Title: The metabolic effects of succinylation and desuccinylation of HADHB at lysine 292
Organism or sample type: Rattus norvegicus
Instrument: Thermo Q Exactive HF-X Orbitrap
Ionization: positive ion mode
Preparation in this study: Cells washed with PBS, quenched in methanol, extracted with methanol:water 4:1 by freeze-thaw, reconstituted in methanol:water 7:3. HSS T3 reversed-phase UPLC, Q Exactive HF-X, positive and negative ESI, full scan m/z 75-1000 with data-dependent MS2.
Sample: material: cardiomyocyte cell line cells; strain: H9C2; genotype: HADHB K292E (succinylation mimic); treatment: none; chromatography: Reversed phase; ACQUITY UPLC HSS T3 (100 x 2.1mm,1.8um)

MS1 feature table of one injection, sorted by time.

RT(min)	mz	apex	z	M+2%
6.13	268.2628	1.5e6	-	-
6.13	453.3687	1.2e6	-	-
6.13	454.2924	1.1e6	-	-
6.13	195.0649	1.1e6	-	-
6.13	153.0407	8.0e5	-	-
6.13	173.0783	7.5e5	-	-
6.15	369.3522	3.6e6	1	-
6.15	123.1170	2.9e6	-	-
6.15	301.0831	1.7e6	-	-
6.15	169.1224	1.6e6	-	-
6.15	192.1383	1.6e6	-	-
6.15	191.1062	1.5e6	-	-
6.15	536.1648	1.0e6	-	-
6.15	240.1957	8.2e5	-	-
6.15	143.1068	7.8e5	-	-
6.16	214.2530	7.1e5	-	-
6.16	94.5461	6.0e5	-	-
6.17	475.2387	4.7e6	-	-
6.17	254.2109	2.3e6	-	-
6.17	498.2820	2.2e6	-	-
6.17	302.2703	1.8e6	-	-
6.17	267.1954	1.7e6	-	-
6.17	177.0548	1.6e6	-	-
6.17	345.2656	1.4e6	-	-
6.17	224.1283	1.3e6	-	-
6.17	466.2918	1.2e6	-	-
6.17	165.1276	9.7e5	-	-
6.17	121.0285	7.7e5	-	-
6.17	136.0757	7.2e5	-	-
6.17	784.5021	6.3e5	-	-
6.18	448.2315	5.7e6	1	-
6.18	223.0964	1.5e6	-	-
6.18	315.1429	1.5e6	-	-
6.18	313.2361	7.7e5	-	-
6.18	114.0169	7.2e5	-	-
6.20	548.2950	1.5e6	-	-
6.20	127.1233	6.3e5	-	-
6.21	270.2069	7.6e6	1	-
6.21	432.2403	4.6e6	1	-
6.21	275.1616	4.5e6	-	-
6.21	217.1595	3.7e6	-	-
6.21	121.1014	3.1e6	-	-
6.21	113.0601	2.9e6	-	-
6.21	275.1854	2.5e6	-	-
6.21	137.0962	1.3e6	-	-
6.21	287.3134	9.3e5	-	-
6.21	785.6592	7.4e5	-	-
6.22	346.3320	4.4e6	1	-
6.22	460.2704	2.9e6	1	-
6.22	260.2378	2.2e6	-	-
6.22	775.5345	1.7e6	-	-
6.22	219.1380	1.2e6	-	-
6.22	606.3216	7.9e5	-	-
6.22	217.1059	7.7e5	-	-
6.22	197.1541	5.2e5	-	-
6.23	344.2624	5.4e6	-	-
6.23	716.5610	2.4e6	-	-
6.23	101.0714	1.8e6	-	-
6.23	291.1589	1.3e6	-	-
6.23	508.3795	1.1e6	-	-
6.23	245.7336	9.0e5	-	-
6.23	343.7872	7.3e5	-	-
6.25	502.2942	6.4e6	-	-
6.25	84.0812	5.9e6	-	-
6.25	286.3108	4.2e6	-	-
6.25	748.5858	3.0e6	-	-
6.25	775.6051	2.0e6	-	-
6.25	95.0608	2.0e6	-	-
6.25	112.8960	1.7e6	-	-
6.25	83.0667	1.3e6	-	-
6.25	510.3540	1.0e6	-	-
6.25	284.2949	8.9e5	-	-
6.25	112.0508	8.8e5	-	-
6.25	186.0762	6.8e5	-	-
6.26	467.3313	3.0e6	-	-
6.26	303.1747	2.2e6	-	-
6.26	527.3160	2.2e6	-	-
6.26	767.5393	1.5e6	-	-
6.26	171.0764	1.3e6	-	-
6.26	340.2926	1.2e6	-	-
6.26	146.0812	1.1e6	-	-
6.26	291.2529	1.1e6	-	-
6.26	599.3229	1.0e6	-	-
6.26	274.7360	9.7e5	-	-
6.27	231.1378	5.0e6	-	-
6.27	252.9971	2.5e6	-	-
6.27	790.5639	1.2e6	-	-
6.27	332.9994	1.2e6	-	-
6.27	106.0502	8.7e5	-	-
6.27	355.1172	8.5e5	-	-
6.27	804.5510	6.9e5	-	-
6.27	385.2743	5.8e5	-	-
6.28	249.1492	2.6e6	-	-
6.28	242.2842	2.3e6	-	-
6.28	235.1330	1.3e6	-	-
6.28	145.1015	1.1e6	-	-
6.28	581.3112	1.1e6	-	-
6.28	292.2554	7.8e5	-	-
6.28	762.5193	7.6e5	-	-
6.28	429.3130	6.4e5	-	-
6.30	258.2797	4.0e6	-	-
6.30	251.0001	3.9e6	-	-
6.30	295.2604	3.9e6	-	-
6.30	147.0805	3.3e6	-	-
6.30	792.5533	3.2e6	-	-
6.30	766.5359	2.7e6	-	-
6.30	255.1951	2.4e6	-	-
6.30	362.3076	1.8e6	-	-
6.30	295.2279	9.5e5	-	-
6.30	274.1837	8.5e5	-	-
6.31	237.1843	3.5e6	-	-
6.31	731.5457	2.8e6	-	-
6.31	368.1106	2.5e6	-	-
6.31	346.3104	1.9e6	-	-
6.31	212.2012	1.7e6	-	-
6.31	277.1787	1.2e6	-	-
6.31	142.1226	1.1e6	-	-
6.32	309.2048	1.4e6	-	-
6.32	120.9663	1.3e6	-	-
6.32	674.5136	1.1e6	-	-
6.32	798.6066	1.0e6	-	-
6.33	748.5171	7.3e6	-	-
6.33	341.3056	3.1e6	-	-
6.33	769.5522	3.0e6	-	-
6.33	453.1889	2.7e6	-	-
6.33	279.1225	2.6e6	-	-
6.33	229.0863	1.9e6	-	-
6.33	387.1935	1.6e6	-	-
6.33	81.0453	1.1e6	-	-
6.33	371.3254	1.1e6	-	-
6.33	279.2317	8.6e5	-	-
6.35	526.3148	6.6e6	-	-
6.35	448.2313	5.5e6	1	-
6.35	426.2596	3.0e6	-	-
6.35	793.5551	1.8e6	-	-
6.35	352.1755	1.7e6	-	-
6.35	146.0964	1.4e6	-	-
6.35	261.1833	8.7e5	-	-
6.36	359.2584	3.6e6	-	-
6.36	219.1380	2.1e6	-	-
6.36	438.3527	1.9e6	-	-
6.36	759.6342	1.3e6	-	-
6.36	734.6460	1.2e6	-	-
6.36	252.2686	1.1e6	-	-
6.36	153.0772	9.3e5	-	-
6.37	716.5707	5.3e6	-	-
6.37	338.1962	5.1e6	-	-
6.37	274.1439	2.4e6	-	-
6.37	764.5463	2.2e6	-	-
6.37	663.4528	1.4e6	-	-
6.37	314.3420	1.2e6	-	-
6.37	820.6134	1.2e6	-	-
6.37	77.5421	1.2e6	-	-
6.37	387.2890	9.2e5	-	-
6.37	139.0749	8.1e5	-	-
6.38	117.0703	5.1e6	-	-
6.38	714.4948	4.7e6	-	-
6.38	272.2950	2.9e6	-	-
6.38	161.0597	2.7e6	-	-
6.38	214.2533	2.0e6	-	-
6.38	276.2326	2.0e6	-	-
6.38	413.1953	1.9e6	-	-
6.38	256.2994	1.9e6	-	-
6.38	144.0806	1.8e6	-	-
6.38	703.6323	1.0e6	-	-
6.40	115.0544	6.4e6	-	-
6.40	103.8003	5.6e6	-	-
6.40	103.8048	3.8e6	-	-
6.40	372.3134	2.8e6	-	-
6.40	420.3413	2.5e6	-	-
6.40	104.0625	2.4e6	-	-
6.40	129.0545	2.2e6	-	-
6.40	83.0499	1.3e6	-	-
6.40	239.1057	1.3e6	-	-
6.41	397.2007	6.2e6	1	-
6.41	132.0807	4.1e6	-	-
6.41	733.6210	4.0e6	-	-
6.41	295.1172	3.9e6	-	-
6.41	742.5324	2.5e6	-	-
6.41	795.6108	2.4e6	-	-
6.41	263.1281	2.4e6	-	-
6.41	106.0654	2.3e6	-	-
6.41	103.0545	2.2e6	-	-
6.41	267.1584	1.8e6	-	-
6.41	703.6523	1.3e6	-	-
6.41	677.5516	1.3e6	-	-
6.41	81.5072	1.1e6	-	-
6.41	78.2871	9.7e5	-	-
6.41	239.2001	8.8e5	-	-
6.42	792.5601	3.2e6	-	-
6.42	492.3066	2.9e6	-	-
6.42	527.3203	2.6e6	-	-
6.42	338.3415	2.3e6	-	-
6.42	104.0514	1.7e6	-	-
6.42	108.0571	1.7e6	-	-
6.42	749.5983	1.5e6	-	-
6.42	108.0608	1.4e6	-	-
6.42	786.6886	1.4e6	-	-
6.43	311.2578	2.3e6	-	-
6.43	176.1068	2.3e6	-	-
6.43	358.3683	1.8e6	-	-
6.43	767.5393	1.5e6	-	-
6.43	482.3604	1.4e6	-	-
6.43	251.2006	1.4e6	-	-
6.43	914.4745	1.4e6	-	-
6.43	85.0289	1.1e6	-	-
6.44	186.1846	7.1e6	-	-
6.44	153.1272	6.8e6	-	-
6.44	268.2276	4.4e6	-	-
6.44	297.2420	4.1e6	-	-
6.44	125.0961	3.3e6	-	-
6.44	722.5071	3.1e6	-	-
6.44	288.2529	3.0e6	-	-
6.44	149.1325	2.5e6	-	-
6.44	340.3570	2.4e6	-	-
6.44	291.2424	2.2e6	-	-
6.44	279.2319	1.9e6	-	-
6.44	798.5944	1.9e6	-	-
6.44	146.0187	1.8e6	-	-
6.44	123.0680	1.6e6	-	-
6.44	183.0803	1.5e6	-	-
6.44	245.7336	1.3e6	-	-
6.44	190.3926	9.2e5	-	-
6.46	468.3463	5.8e6	-	-
6.46	546.3201	4.0e6	1	-
6.46	764.5583	2.5e6	-	-
6.47	518.3243	4.5e6	-	-
6.47	234.1621	3.7e6	-	-
6.47	745.5499	2.8e6	-	-
6.47	284.2948	2.5e6	-	-
6.47	120.9663	1.4e6	-	-
6.47	263.2217	1.1e6	-	-
6.48	726.5385	6.5e6	1	-
6.48	705.5296	2.7e6	-	-
6.48	198.1853	2.4e6	-	-
6.48	324.2736	2.0e6	-	-
6.48	811.6655	1.6e6	-	-
6.49	412.3257	7.0e6	-	-
6.49	373.2553	2.9e6	-	-
6.49	256.2638	2.1e6	-	-
6.49	487.2970	1.6e6	-	-
6.49	186.9951	1.6e6	-	-
6.49	550.3891	1.5e6	-	-
6.49	175.0752	1.4e6	-	-
6.49	268.9983	1.3e6	-	-
6.49	150.0268	1.1e6	-	-
6.51	215.1060	6.4e6	-	-
6.51	278.2474	3.9e6	-	-
6.51	219.1745	3.9e6	-	-
6.51	351.2742	3.8e6	-	-
6.51	469.3489	2.3e6	-	-
6.51	307.2471	2.2e6	-	-
6.51	129.1275	1.6e6	-	-
6.51	395.3003	1.6e6	-	-
6.51	255.0993	1.4e6	-	-
6.51	257.0990	1.3e6	-	-
6.51	757.6266	1.3e6	-	-
6.52	203.0705	4.1e6	-	-
6.52	456.3524	3.0e6	-	-
6.52	398.3254	2.8e6	-	-
6.52	352.3213	2.4e6	-	-
6.52	80.9484	1.1e6	-	-
6.53	233.0963	6.9e6	-	-
6.53	105.0425	5.0e6	-	-
6.53	355.0704	2.3e6	-	-
6.53	497.3410	1.8e6	-	-
6.53	674.5137	1.4e6	-	-
6.53	96.9222	1.4e6	-	-
6.53	123.5781	1.3e6	-	-
6.53	454.2909	1.0e6	-	-
6.54	776.5518	7.7e6	-	-
6.54	794.6000	4.6e6	-	-
6.54	318.1920	2.5e6	-	-
6.54	237.1116	2.4e6	-	-
6.54	429.3139	1.8e6	-	-
6.54	415.1763	1.4e6	-	-
6.54	401.3414	1.3e6	-	-
6.54	314.3414	1.1e6	-	-
6.54	144.0655	9.1e5	-	-
6.56	748.5091	7.4e6	-	-
6.56	437.3216	4.3e6	-	-
6.56	774.5377	4.1e6	-	-
6.56	227.2008	2.8e6	-	-
6.56	370.2236	2.3e6	-	-
6.56	700.5270	2.2e6	-	-
6.56	386.3270	2.0e6	-	-
6.56	793.5671	1.8e6	-	-
6.56	136.1122	1.4e6	-	-
6.56	327.3368	1.3e6	-	-
6.56	83.3922	9.3e5	-	-
6.56	136.9403	8.7e5	-	-
6.57	385.2732	5.5e6	-	-
6.57	779.5722	3.1e6	-	-
6.57	508.3733	2.6e6	-	-
6.57	765.5572	1.9e6	-	-
6.57	771.5727	1.8e6	-	-
6.57	115.0756	1.6e6	-	-
6.57	295.2264	1.5e6	-	-
6.58	343.2920	7.1e6	-	-
6.58	777.5660	3.7e6	-	-
6.58	742.5759	2.6e6	-	-
6.58	728.5599	2.5e6	-	-
6.58	275.2011	2.1e6	-	-
6.58	301.1644	2.1e6	-	-
6.58	90.3240	1.9e6	-	-
6.58	440.2768	1.4e6	-	-
6.58	335.2779	1.4e6	-	-
6.58	84.7309	1.1e6	-	-
6.59	832.5781	2.9e6	1	-
6.59	195.1379	2.7e6	-	-
6.59	294.2428	2.0e6	-	-
6.59	337.2737	1.8e6	-	-
6.59	269.1753	1.7e6	-	-
6.59	161.1323	1.4e6	-	-
6.59	87.5125	1.1e6	-	-
6.61	745.5936	4.8e6	-	-
6.61	288.1992	4.1e6	-	-
6.61	835.6032	4.0e6	-	-
6.61	353.0996	3.9e6	-	-
6.61	529.3077	2.4e6	-	-
6.61	270.2790	1.9e6	-	-
6.61	219.2047	1.8e6	-	-
6.61	386.2775	1.8e6	-	-
6.61	247.1686	1.6e6	-	-
6.61	159.1169	1.6e6	-	-
6.61	800.6212	1.4e6	-	-
6.61	87.1745	1.2e6	-	-
6.62	717.5912	7.0e6	-	-
6.62	374.3643	6.3e6	1	-
6.62	834.6790	6.0e6	-	-
6.62	766.5701	5.0e6	1	-
6.62	781.5577	4.8e6	-	-
6.62	238.0354	3.1e6	-	-
6.62	84.6190	2.9e6	-	-
6.62	234.1853	2.8e6	-	-
6.62	755.5378	2.6e6	-	-
6.62	194.1540	2.2e6	-	-
6.62	811.6780	2.1e6	-	-
6.62	484.3296	1.8e6	-	-
6.62	84.2867	1.7e6	-	-
6.62	87.5099	1.6e6	-	-
6.62	538.3841	1.6e6	-	-
6.62	81.6197	1.3e6	-	-
6.62	277.2157	1.3e6	-	-
6.63	327.2969	6.5e6	1	-
6.63	84.5074	6.3e6	-	-
6.63	778.5731	5.9e6	-	-
6.63	326.2918	4.3e6	-	-
6.63	209.1531	4.2e6	-	-
6.63	678.5083	4.2e6	-	-
6.63	460.3595	4.0e6	-	-
6.63	252.1591	3.7e6	-	-
6.63	84.5107	3.3e6	-	-
6.63	749.5873	2.3e6	-	-
6.63	81.3961	2.2e6	-	-
6.63	707.5962	2.1e6	-	-
6.63	105.0869	1.7e6	-	-
6.63	125.5702	1.7e6	-	-
6.63	81.6171	1.6e6	-	-
6.63	771.6073	1.6e6	-	-
6.63	183.1422	1.2e6	-	-
6.63	125.5749	1.2e6	-	-
6.64	704.5248	7.8e6	-	-
6.64	690.5589	7.6e6	-	-
6.64	675.5417	7.5e6	1	-
6.64	748.5957	7.2e6	-	-
6.64	716.5690	7.2e6	-	-
6.64	834.5938	6.6e6	-	-
6.64	836.6158	6.6e6	1	-
6.64	794.5998	6.2e6	1	-
6.64	729.5899	5.1e6	-	-
6.64	298.3468	5.1e6	-	-
6.64	749.5288	4.7e6	-	-
6.64	81.3930	4.4e6	-	-
6.64	437.3456	3.7e6	-	-
6.64	78.1733	3.3e6	-	-
6.64	84.2836	3.2e6	-	-
6.64	874.6907	3.1e6	-	-
6.64	147.0804	3.0e6	-	-
6.64	105.0826	2.5e6	-	-
6.64	759.6342	2.2e6	-	-
6.64	798.5944	2.1e6	-	-
6.64	190.1410	2.0e6	-	-
6.64	97.4091	1.9e6	-	-
6.64	97.2975	1.9e6	-	-
6.64	436.2816	1.8e6	-	-
6.64	386.3058	1.8e6	-	-
6.64	190.1508	1.8e6	-	-
6.64	183.1341	1.6e6	-	-
6.64	201.1633	1.6e6	-	-
6.64	86.9506	1.3e6	-	-
6.64	82.9506	1.3e6	-	-
6.64	86.9532	1.1e6	-	-
6.66	721.5524	6.9e6	-	-
6.66	461.3657	6.0e6	-	-
6.66	297.0824	5.3e6	-	-
6.66	312.3256	4.2e6	-	-
6.66	764.5579	3.5e6	-	-
6.66	508.3795	3.3e6	-	-
6.66	692.5642	3.2e6	-	-
